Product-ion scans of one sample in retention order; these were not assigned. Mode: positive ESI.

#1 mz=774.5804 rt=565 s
774.590=718
772.620=102
772.546=94
772.446=47
771.314=51
763.516=61
758.994=51
757.543=54
755.550=76
743.545=52
741.546=58
693.438=76
610.506=54
592.492=94
591.565=119
590.548=86
589.556=79
575.491=63
555.642=73
503.214=59
497.273=72
463.355=80
399.219=74
393.205=47
353.321=74
290.220=74
272.206=74
252.255=67
244.210=65
222.114=64
196.074=58
185.076=70
184.074=1000
180.141=53
168.078=66
133.093=103

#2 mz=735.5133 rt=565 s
735.520=1000
733.575=74
733.473=74
732.579=143
675.429=54
549.419=47
426.271=72
423.288=65
399.199=52
337.105=44
274.218=67
233.182=76
204.152=54
185.077=84
184.074=356
175.137=50
142.939=66
139.017=66
124.999=103

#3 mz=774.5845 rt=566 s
774.595=511
772.591=67
772.477=63
772.395=64
771.598=60
771.499=67
757.566=137
755.462=50
741.571=49
736.524=46
649.218=42
593.497=64
591.564=61
590.555=41
589.552=182
575.491=43
574.468=71
539.382=67
523.330=66
504.326=50
465.330=46
459.310=45
337.105=84
301.194=66
297.228=56
289.204=61
194.165=69
193.156=58
185.079=56
184.072=1000
177.112=49
168.078=77
133.085=45

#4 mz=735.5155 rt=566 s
735.520=1000
733.583=53
733.444=81
732.571=75
732.511=69
715.432=77
672.451=45
549.396=82
450.144=70
437.279=66
426.268=43
425.299=62
423.806=65
419.292=43
386.706=69
339.289=48
337.108=68
282.857=70
272.157=76
236.146=66
184.074=705
168.075=62
117.090=63

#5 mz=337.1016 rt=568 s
337.106=1000
335.293=167
335.256=134
335.219=60
335.184=85
320.308=60
295.205=110
293.175=91
281.253=70
278.253=51
277.263=58
247.139=88
195.082=96
152.110=70
149.023=234
149.006=65
123.081=129

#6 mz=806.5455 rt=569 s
806.551=345
804.655=82
804.606=50
804.539=57
803.663=61
803.563=35
802.528=31
787.540=24
498.289=37
482.363=50
463.317=24
451.298=36
379.141=38
337.101=32
189.093=31
186.087=28
185.078=75
184.074=1000
175.135=29
168.077=101
164.010=37
146.981=27
130.163=38
124.994=26
104.034=39
99.084=41

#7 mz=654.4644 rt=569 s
654.468=96
652.928=37
652.471=67
651.943=84
651.901=99
651.426=209
651.364=45
650.925=175
650.866=54
650.412=71
629.378=40
624.461=142
623.444=288
622.444=396
465.349=38
402.273=62
394.166=39
347.284=67
337.103=123
283.263=109
233.177=40
207.127=46
185.076=123
184.133=59
184.074=1000
176.068=59
175.125=47
166.121=62
166.062=38
156.058=54
149.104=61
125.000=79
122.101=58

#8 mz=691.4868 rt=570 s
691.494=1000
689.425=128
688.388=46
656.884=58
601.387=70
550.510=50
549.518=61
473.353=88
457.255=50
423.238=59
376.073=53
365.314=74
338.104=67
337.106=99
333.169=107
184.075=286
175.127=63
131.036=70
117.092=54

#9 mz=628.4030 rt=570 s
628.407=1000
626.423=267
625.927=334
625.481=60
619.368=52
617.919=56
617.431=64
617.395=71
539.322=81
388.243=70
378.328=60
333.213=56
329.186=67
325.274=59
311.256=96
302.139=52
301.148=53
284.262=68
244.168=81
243.155=88
233.177=74
215.143=100
187.067=62
184.071=111
175.133=90
166.092=78
155.104=92
149.026=79
137.055=59
133.082=59
117.090=134
115.075=213
104.987=89
101.097=90

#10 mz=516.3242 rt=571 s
516.329=1000
514.371=109
513.391=56
461.332=80
456.304=110
404.211=49
345.181=93
299.059=155
281.052=96
275.055=78
267.242=48
265.247=105
251.238=75
248.129=94
230.118=49
213.082=122
202.123=49
184.076=71
175.117=88
174.124=61
163.115=78
149.099=75
149.042=58
147.070=61

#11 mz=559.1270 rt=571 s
559.132=1000
557.486=21
557.366=31
551.875=30
542.123=14
375.094=26
374.098=36
373.098=36
372.099=59
371.101=22
361.042=16
360.017=13
357.068=13
356.068=22
355.068=35
333.281=25
311.250=14
302.063=13
301.067=44
299.074=26
289.189=14
287.010=40
286.002=23
285.007=13
283.049=21
281.050=19
269.981=26
227.045=14
226.045=17
225.062=27
223.065=46
210.035=14
184.067=15
167.825=19
115.076=20
102.065=20

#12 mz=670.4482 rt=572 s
670.452=1000
668.600=123
668.479=99
668.276=79
667.976=188
667.479=78
659.970=116
659.462=93
637.451=97
619.331=120
410.258=108
391.272=82
360.256=69
338.101=53
337.113=55
332.186=55
307.295=64
302.201=63
291.222=55
273.194=95
233.177=95
215.150=82
214.139=83
191.071=86
186.125=119
184.075=311
177.016=97
175.134=143
157.103=83
133.085=67
117.089=72

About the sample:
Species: Tunicata
MS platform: Bruker Maxis qTOF
Preparation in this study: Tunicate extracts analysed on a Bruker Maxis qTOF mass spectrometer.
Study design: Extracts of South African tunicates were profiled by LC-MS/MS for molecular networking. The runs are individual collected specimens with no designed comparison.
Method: Bruker Maxis qTOF
Setting: South Africa marine collection
Material: tunicate extract
Study: South African Tunicate Collection
Tags: Tunicates
Repository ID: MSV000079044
